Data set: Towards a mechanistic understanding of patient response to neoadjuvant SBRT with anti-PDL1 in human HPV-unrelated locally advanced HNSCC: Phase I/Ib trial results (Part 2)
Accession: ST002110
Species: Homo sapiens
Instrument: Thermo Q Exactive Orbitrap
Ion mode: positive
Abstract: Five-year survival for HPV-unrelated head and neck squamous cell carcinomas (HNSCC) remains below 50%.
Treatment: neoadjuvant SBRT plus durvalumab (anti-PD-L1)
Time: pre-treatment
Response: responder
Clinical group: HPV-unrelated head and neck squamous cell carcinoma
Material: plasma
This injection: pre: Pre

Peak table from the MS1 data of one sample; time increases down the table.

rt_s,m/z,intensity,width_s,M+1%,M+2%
53,96.044,9.5e4,3,-,-
53,193.034,5.7e4,5,-,-
53,231.007,5.4e4,2,-,-
53,202.118,3.8e4,2,-,-
53,129.018,3.6e4,2,-,-
53,138.055,3.3e4,4,-,-
53,165.055,3.7e5,6,-,-
53,123.044,1.4e5,7,-,-
53,192.069,8.8e4,2,-,-
53,147.044,7.5e4,6,-,-
53,119.049,6.5e4,2,-,-
53,135.003,6.0e4,1,-,-
53,143.070,5.9e4,18,-,-
53,447.992,5.2e4,11,-,-
53,202.029,5.0e4,3,-,-
53,131.985,5.0e4,6,-,-
53,169.086,3.6e4,6,-,-
53,140.996,3.5e5,67,-,-
53,120.025,7.4e4,10,-,-
53,630.107,7.1e4,15,-,-
53,203.067,4.2e4,2,-,-
53,172.152,3.9e4,5,-,-
53,694.019,7.2e4,16,-,-
53,388.020,5.4e4,16,-,-
53,81.070,5.2e4,55,-,-
53,125.060,2.8e4,2,-,-
54,158.037,5.6e4,8,-,-
54,174.112,4.5e4,6,-,-
54,173.081,4.3e4,45,-,-
54,340.021,3.8e4,4,-,-
54,133.101,3.5e4,8,-,-
54,137.964,3.5e4,3,-,-
54,159.083,3.4e4,7,-,-
54,698.024,6.4e4,8,-,-
54,182.014,5.4e4,10,-,-
54,387.989,5.3e4,8,-,-
54,446.993,5.0e4,9,-,-
55,172.977,2.6e5,46,-,-
55,379.991,8.4e4,11,-,-
55,345.018,5.1e4,19,-,-
55,196.091,4.9e4,25,-,-
55,128.070,4.7e4,15,-,-
55,158.081,4.5e4,18,-,-
55,92.071,4.1e4,6,-,-
55,85.078,3.7e4,10,-,-
55,127.039,3.6e4,20,-,-
55,123.080,3.3e4,2,-,-
55,208.191,2.9e4,2,-,-
55,280.162,1.6e5,64,-,-
55,391.283,8.4e4,58,-,-
55,138.980,4.8e4,1,-,-
55,69.070,4.5e4,12,-,-
55,324.001,4.4e4,3,-,-
55,101.011,3.7e4,3,-,-
55,160.080,3.5e4,6,-,-
55,214.988,3.0e4,6,-,-
55,214.003,7.2e4,17,-,-
55,130.123,4.5e4,8,-,-
55,107.518,2.9e4,2,-,-
56,118.065,3.1e4,3,-,-
56,175.511,2.6e5,21,-,-
56,83.085,3.4e4,10,-,-
56,160.097,3.0e4,2,-,-
56,119.049,4.7e4,2,-,-
56,163.075,4.2e4,48,-,-
56,213.185,3.4e4,5,-,-
57,143.107,3.5e4,2,-,-
57,185.154,3.5e4,5,-,-
57,302.019,2.8e5,31,-,-
57,363.036,1.9e5,24,-,-
57,144.138,1.1e5,22,-,-
57,236.074,8.6e4,16,-,-
57,70.065,7.9e4,10,-,-
57,128.107,6.4e4,9,-,-
57,120.102,5.9e4,13,-,-
57,708.037,5.6e4,22,-,-
57,101.011,5.1e4,2,-,-
57,365.995,3.6e4,3,-,-
57,155.070,3.4e4,9,-,-
57,190.084,3.1e4,3,-,-
57,269.211,2.9e4,3,-,-
58,217.107,2.0e5,60,-,-
58,81.053,1.9e5,23,-,-
58,695.018,1.5e5,17,51,-
58,477.103,1.2e5,8,-,-
58,122.547,9.6e4,8,-,-
58,151.112,6.4e4,51,-,-
58,142.123,5.2e4,28,-,-
58,102.066,5.0e4,42,-,-
58,358.996,5.0e4,15,-,-
58,146.081,5.0e4,20,-,-
58,691.011,4.8e4,16,-,-
58,699.021,4.5e4,11,-,-
58,122.060,4.5e4,7,-,-
58,139.112,4.4e4,10,-,-
58,234.133,4.3e4,8,-,-
58,127.967,4.2e4,3,-,-
58,116.524,4.2e4,12,-,-
58,101.096,4.0e4,15,-,-
58,176.128,4.0e4,8,-,-
58,166.991,3.7e4,2,-,-
58,720.028,3.5e4,7,-,-
58,213.941,3.4e4,4,-,-
58,171.138,3.2e4,2,-,-
58,417.962,3.0e4,3,-,-
58,196.024,2.8e4,3,-,-
58,112.520,1.0e5,9,-,-
58,97.040,3.0e4,12,-,-
58,85.065,6.4e4,30,-,-
58,100.039,6.2e4,9,-,-
58,154.050,3.6e4,5,-,-
58,94.065,3.3e4,5,-,-
58,153.998,3.1e4,5,-,-
58,138.055,3.1e4,6,-,-
59,127.075,5.4e4,12,-,-
59,101.011,4.5e4,2,-,-
59,126.091,3.1e4,3,-,-
59,138.480,3.9e4,14,-,-
59,333.914,3.4e4,4,-,-
60,123.117,3.0e4,3,-,-
60,162.058,6.0e4,10,-,-
60,339.011,4.2e4,4,-,-
60,101.011,3.7e4,4,-,-
60,172.152,3.6e4,7,-,-
60,162.149,9.4e4,20,-,-
61,70.013,4.3e4,13,-,-
61,241.216,2.8e4,4,-,-
61,237.954,1.3e5,35,-,-
61,150.027,8.1e4,61,-,-
61,227.200,3.0e4,3,-,-
61,179.092,3.6e4,2,-,-
61,196.045,2.7e4,2,-,-
62,174.012,5.1e4,22,-,-
62,99.080,3.6e4,15,-,-
62,326.936,3.2e4,4,-,-
62,79.042,3.8e5,23,-,-
62,79.018,6.0e4,9,-,-
62,158.117,5.6e4,25,-,-
62,378.040,1.4e5,38,-,-
62,100.014,1.1e5,50,-,-
62,113.060,6.9e4,54,-,-
62,95.085,5.3e4,57,-,-
62,493.965,5.1e4,20,-,-
62,87.044,4.9e4,52,-,-
62,198.017,4.0e4,29,-,-
62,137.964,3.9e4,7,-,-
62,228.232,3.4e4,44,-,-
62,243.027,3.3e4,3,-,-
63,335.018,5.8e4,44,-,-
63,492.967,3.9e4,13,-,-
63,127.075,4.5e4,5,-,-
64,235.025,3.1e4,5,-,-
64,288.004,2.8e4,7,-,-
64,137.096,2.5e4,4,-,-
64,98.014,1.2e5,61,-,-
64,112.520,1.0e5,4,-,-
64,138.980,4.2e4,35,-,-
64,459.197,4.2e4,1,-,-
64,716.022,3.9e4,9,-,-
64,190.050,3.3e4,3,-,-
64,171.138,2.8e4,2,-,-
64,70.492,2.8e4,8,-,-
64,174.112,2.4e4,3,-,-
64,181.026,2.0e5,10,-,-
64,369.024,1.7e5,37,-,-
64,194.117,9.2e4,7,-,-
64,388.046,8.3e4,38,-,-
64,305.018,8.0e4,31,-,-
64,397.071,7.0e4,21,-,-
64,488.960,6.6e4,35,-,-
64,154.050,6.1e4,4,-,-
64,336.018,5.8e4,39,-,-
64,198.052,5.2e4,11,-,-
64,226.084,5.2e4,4,-,-
64,403.967,5.0e4,27,-,-
64,368.994,4.6e4,19,-,-
64,92.071,4.5e4,16,-,-
64,132.048,4.2e4,43,-,-
64,124.977,4.1e4,16,-,-
64,102.508,3.9e4,7,-,-
64,130.123,3.9e4,15,-,-
64,73.065,3.7e4,41,-,-
64,483.981,3.6e4,2,-,-
64,122.060,3.5e4,3,-,-
64,210.009,3.5e4,5,-,-
64,303.921,3.5e4,9,-,-
65,153.066,2.8e5,6,-,-
65,101.011,4.5e4,9,-,-
65,324.001,3.4e4,15,-,-
65,135.926,2.6e4,4,-,-
65,369.351,2.9e4,4,-,-
66,214.988,3.3e4,13,-,-
66,247.965,3.2e4,4,-,-
66,166.004,2.9e4,4,-,-
66,218.138,2.1e5,5,-,-
66,160.097,2.9e4,3,-,-
67,489.958,7.8e4,15,-,-
67,138.055,3.3e4,5,-,-
67,153.033,3.1e4,3,-,-
67,119.014,2.9e4,3,-,-
67,113.107,2.9e4,3,-,-
68,112.520,1.2e5,5,-,-
68,201.972,4.6e4,37,-,-
68,143.107,3.3e4,19,-,-
68,123.117,2.8e4,4,-,-
68,87.092,2.5e5,44,-,-
68,370.024,1.4e5,39,-,-
68,143.118,1.2e5,22,-,-
68,145.134,1.0e5,22,-,-
68,165.031,1.0e5,58,-,-
68,393.001,9.2e4,34,-,-
68,83.068,7.5e4,25,-,-
68,160.133,7.4e4,22,-,-
68,87.055,6.7e4,47,-,-
68,120.102,6.6e4,8,-,-
68,129.102,6.1e4,14,-,-
68,141.102,5.9e4,22,-,-
68,157.994,4.9e4,13,-,-
68,127.075,4.8e4,3,-,-
68,389.989,3.8e4,6,-,-
68,135.926,3.6e4,4,-,-
68,153.936,3.5e4,14,-,-
68,126.091,2.9e4,8,-,-
68,161.128,2.8e4,6,-,-
68,104.107,3.4e5,23,-,-
68,201.008,1.2e5,18,-,-
68,99.013,4.3e4,7,-,-
68,101.096,3.4e4,11,-,-
69,95.044,3.6e4,3,-,-
69,288.004,3.4e4,9,-,-
69,83.085,3.3e4,8,-,-
69,126.055,2.8e4,13,-,-
69,208.039,3.1e4,13,-,-
69,125.107,1.9e5,22,-,-
69,127.123,6.9e4,14,-,-
69,128.118,5.6e4,42,-,-
69,176.128,3.6e4,11,-,-
69,326.937,3.6e4,7,-,-
69,197.992,3.4e4,5,-,-
70,94.546,3.2e4,2,-,-
70,508.992,2.6e4,9,-,-
70,237.020,2.5e4,2,-,-
70,490.958,2.2e4,4,-,-
70,208.191,3.0e4,3,-,-
70,358.020,2.9e4,3,-,-
70,691.010,2.9e4,2,-,-
70,159.084,2.6e4,4,-,-
70,112.076,2.4e4,5,-,-
70,178.949,1.2e5,52,-,-
70,242.034,5.3e4,18,-,-
70,229.011,3.4e4,21,-,-
70,155.070,3.1e4,6,-,-
70,332.916,2.5e4,5,-,-
71,171.034,1.0e5,42,-,-
71,160.076,4.4e4,6,-,-
71,144.043,3.7e4,7,-,-
71,484.979,2.8e4,6,-,-
71,113.518,2.4e4,4,-,-
71,112.519,1.0e5,1,-,-
71,235.169,2.5e4,2,-,-
71,223.096,2.3e4,5,-,-
72,171.138,2.1e4,3,-,-
72,70.013,3.0e4,5,-,-
72,227.200,3.2e4,3,-,-
73,112.520,1.2e5,6,-,-
73,351.019,7.8e4,3,-,-
73,145.035,5.7e4,52,-,-
73,172.018,4.0e4,40,-,-
73,323.885,3.8e4,20,-,-
73,250.941,3.7e4,25,-,-
73,214.988,3.2e4,6,-,-
73,271.074,3.0e4,7,-,-
73,153.033,2.8e4,3,-,-
73,160.097,2.6e4,5,-,-
73,77.999,2.2e4,3,-,-
74,145.954,9.9e4,53,-,-
74,224.076,5.8e4,11,-,-
74,355.042,5.4e4,37,-,-
74,252.071,4.4e4,14,-,-
74,386.990,3.1e4,9,-,-
74,389.988,3.0e4,5,-,-
74,368.996,2.9e4,13,-,-
74,145.960,2.7e4,6,-,-
74,127.972,6.3e4,48,-,-
74,339.011,3.7e4,21,-,-
74,117.965,2.2e4,2,-,-
74,139.112,2.2e4,3,-,-
74,220.051,3.6e4,44,-,-
74,166.004,3.2e4,12,-,-
74,136.925,3.1e4,36,-,-
75,101.011,4.2e4,13,-,-
75,199.029,1.2e5,35,-,-
75,237.020,3.7e4,6,-,-
75,181.122,2.9e4,4,-,-
75,123.080,2.8e4,8,-,-
75,116.082,2.7e4,3,-,-
75,75.935,2.3e4,3,-,-
75,369.351,2.2e4,4,-,-
76,125.060,2.4e4,1,-,-
76,163.965,9.2e4,50,-,-
76,187.931,2.7e4,4,-,-
77,130.008,2.6e5,43,-,-
77,373.016,8.6e4,40,-,-
77,199.001,6.4e4,40,-,-
77,332.916,2.5e4,5,-,-
77,103.054,2.0e4,3,-,-
77,88.503,6.2e4,50,-,-
77,118.978,4.9e4,47,-,-
77,158.972,4.8e4,51,-,-
77,326.937,2.8e4,8,-,-
77,171.138,2.6e4,7,-,-
77,99.014,4.9e4,5,-,-
77,132.035,4.3e4,3,-,-
77,208.191,2.6e4,3,-,-
77,168.123,2.4e4,3,-,-
77,157.122,2.3e4,5,-,-
77,237.945,2.3e4,2,-,-
78,117.959,3.2e5,53,-,-
78,135.970,6.7e4,49,-,-
78,509.990,3.0e4,11,-,-
78,125.060,2.8e4,12,-,-
78,101.509,1.1e5,37,-,-
78,241.216,2.6e4,7,-,-
78,328.102,2.4e5,9,15,-
78,350.084,5.5e4,9,-,-
78,117.066,5.5e4,20,-,-
78,187.096,4.8e4,56,-,-
78,128.019,4.6e4,50,-,-
78,193.999,3.3e4,4,-,-
78,70.492,3.3e4,5,-,-
78,486.960,3.3e4,6,-,-
78,119.014,3.0e4,2,-,-
78,223.096,2.7e4,3,-,-
78,250.147,2.4e4,5,-,-
78,493.181,2.2e4,2,-,-
79,119.081,7.7e4,11,-,-
79,211.136,3.7e4,25,-,-
79,288.004,3.4e4,5,-,-
79,252.943,3.0e4,6,-,-
79,114.971,2.9e4,20,-,-
79,128.971,2.7e4,3,-,-
79,133.097,2.6e4,3,-,-
79,85.028,2.6e4,5,-,-
79,103.087,5.9e4,32,-,-
79,140.082,4.8e4,20,-,-
79,139.112,3.0e4,6,-,-
79,113.107,2.8e4,4,-,-
79,110.009,2.4e4,2,-,-
80,70.029,5.1e4,15,-,-
80,355.024,1.3e5,38,-,-
80,155.994,4.7e4,24,-,-
80,153.936,3.4e4,26,-,-
80,102.508,3.3e4,4,-,-
80,91.050,3.0e4,10,-,-
80,144.043,2.7e4,3,-,-
81,117.970,2.4e5,47,-,-
81,154.967,1.6e5,52,-,-
81,133.930,1.3e5,52,-,-
81,176.013,1.3e5,42,-,-
81,199.999,6.2e4,51,-,-
81,194.096,6.1e4,38,-,-
81,390.988,2.5e4,3,-,-
81,214.988,2.4e4,2,-,-
81,169.997,3.1e4,8,-,-
81,198.978,2.6e4,3,-,-
82,75.055,2.4e5,47,-,-
82,118.967,1.3e5,52,-,-
82,126.103,1.1e5,14,-,-
82,99.055,7.1e4,50,-,-
82,111.092,5.7e4,34,-,-
82,142.098,2.9e4,7,-,-
82,185.153,2.9e4,6,-,-
82,180.950,2.8e4,7,-,-
82,86.084,2.7e4,15,-,-
82,87.004,2.3e4,3,-,-
82,131.974,2.0e5,31,-,-
82,152.939,1.4e5,46,-,-
82,134.928,8.6e4,47,-,-
82,171.959,4.8e4,36,-,-
82,359.007,4.1e4,20,-,-
82,182.947,3.7e4,8,-,-
82,127.039,3.3e4,34,-,-
82,116.082,2.8e4,7,-,-
82,123.080,2.7e4,8,-,-
82,183.138,2.0e4,3,-,-
83,148.018,1.5e5,44,-,-
83,133.975,1.5e5,49,-,-
83,143.997,9.2e4,50,-,-
83,192.976,7.8e4,16,-,-
83,194.975,6.7e4,13,-,-
83,99.014,5.6e4,5,-,-
83,132.035,4.8e4,3,-,-
83,303.921,4.4e4,37,-,-
83,156.077,2.7e4,3,-,-
83,181.122,2.6e4,4,-,-
83,151.075,2.3e4,6,-,-
83,241.216,2.3e4,2,-,-
83,484.979,2.2e4,3,-,-
83,155.933,2.1e4,3,-,-
83,101.011,4.4e4,5,-,-
